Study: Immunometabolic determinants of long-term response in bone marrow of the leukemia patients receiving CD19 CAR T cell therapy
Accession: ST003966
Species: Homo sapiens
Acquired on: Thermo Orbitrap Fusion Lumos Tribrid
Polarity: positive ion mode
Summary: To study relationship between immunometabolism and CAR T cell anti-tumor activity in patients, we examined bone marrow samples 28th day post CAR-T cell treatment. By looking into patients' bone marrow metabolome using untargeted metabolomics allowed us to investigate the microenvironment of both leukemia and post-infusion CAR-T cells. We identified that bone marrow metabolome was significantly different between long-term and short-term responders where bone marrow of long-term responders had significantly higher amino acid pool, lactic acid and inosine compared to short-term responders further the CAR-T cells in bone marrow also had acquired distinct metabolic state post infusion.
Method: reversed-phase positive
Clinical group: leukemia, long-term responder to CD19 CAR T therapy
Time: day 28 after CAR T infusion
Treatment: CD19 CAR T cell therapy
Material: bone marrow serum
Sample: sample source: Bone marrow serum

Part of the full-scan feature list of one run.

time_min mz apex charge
12.76 460.204 9.8e5 -
12.76 269.138 7.7e5 -
12.76 325.126 6.3e5 -
12.76 1150.321 6.1e5 -
12.77 337.162 1.2e6 -
12.77 109.065 7.6e5 -
12.77 283.154 7.4e5 -
12.77 309.168 6.6e5 -
12.78 137.096 2.0e6 -
12.78 121.101 1.5e6 -
12.78 295.116 1.4e6 -
12.78 411.199 1.3e6 -
12.78 309.131 1.2e6 -
12.78 395.205 1.2e6 -
12.78 497.272 1.1e6 -
12.78 469.241 1.1e6 -
12.78 341.195 9.9e5 -
12.78 506.296 9.6e5 -
12.78 297.131 9.4e5 -
12.78 341.157 9.1e5 -
12.78 325.201 9.0e5 -
12.78 437.215 8.5e5 -
12.78 295.152 8.4e5 -
12.78 467.225 8.3e5 -
12.78 114.091 7.9e5 -
12.78 339.179 7.9e5 -
12.78 228.196 7.5e5 -
12.78 239.128 7.3e5 -
12.78 346.186 7.3e5 -
12.78 253.143 7.1e5 -
12.78 139.112 7.0e5 -
12.78 125.071 6.8e5 -
12.78 337.126 6.6e5 -
12.78 495.257 6.3e5 -
12.78 427.194 6.2e5 -
12.78 399.236 6.1e5 -
12.79 906.259 5.3e6 1
12.79 149.096 2.3e6 -
12.79 367.173 1.9e6 -
12.79 381.189 1.8e6 -
12.79 139.075 1.5e6 -
12.79 740.522 1.4e6 -
12.79 439.230 1.3e6 -
12.79 266.139 1.1e6 -
12.79 409.220 1.0e6 -
12.79 423.199 1.0e6 -
12.79 369.189 9.9e5 -
12.79 355.173 9.1e5 -
12.79 133.101 8.3e5 -
12.79 279.120 8.2e5 -
12.79 647.458 8.2e5 -
12.79 353.194 7.9e5 -
12.79 115.075 7.7e5 -
12.79 167.107 7.6e5 -
12.79 483.257 7.2e5 -
12.79 481.241 6.7e5 -
12.79 485.377 6.5e5 -
12.79 351.215 6.5e5 -
12.79 497.236 6.2e5 -
12.79 457.241 6.0e5 -
12.80 395.168 8.2e5 -
12.80 383.242 6.6e5 -
12.82 399.199 7.0e5 -
12.85 327.179 7.2e5 -
12.85 525.267 6.4e5 -
12.85 239.149 6.1e5 -
12.86 323.147 1.8e6 -
12.86 397.220 7.8e5 -
12.86 441.246 6.4e5 -
12.86 751.546 6.3e5 -
12.87 325.163 1.0e6 -
12.87 423.236 7.9e5 -
12.87 329.158 7.8e5 -
12.87 465.246 6.7e5 -
12.87 369.226 6.2e5 -
12.88 425.252 8.4e5 -
12.88 365.194 8.2e5 -
12.88 758.222 7.4e5 -
12.89 146.980 4.6e6 -
12.89 1073.309 1.0e6 1
12.89 385.183 6.4e5 -
12.89 725.531 6.2e5 -
12.90 1072.308 9.3e5 -
12.90 421.221 7.7e5 -
12.91 123.080 5.2e6 -
12.91 248.170 1.1e6 -
12.91 425.215 1.1e6 -
12.91 451.231 7.9e5 -
12.91 367.210 7.8e5 -
12.91 766.536 7.8e5 -
12.91 393.189 6.8e5 -
12.91 546.355 6.3e5 -
12.92 128.143 1.1e6 -
12.92 351.178 1.1e6 -
12.92 482.324 9.9e5 -
12.92 750.543 9.3e5 -
12.92 118.123 8.8e5 -
12.92 827.600 7.7e5 1
12.93 724.527 1.0e6 -
12.93 748.526 9.0e5 -
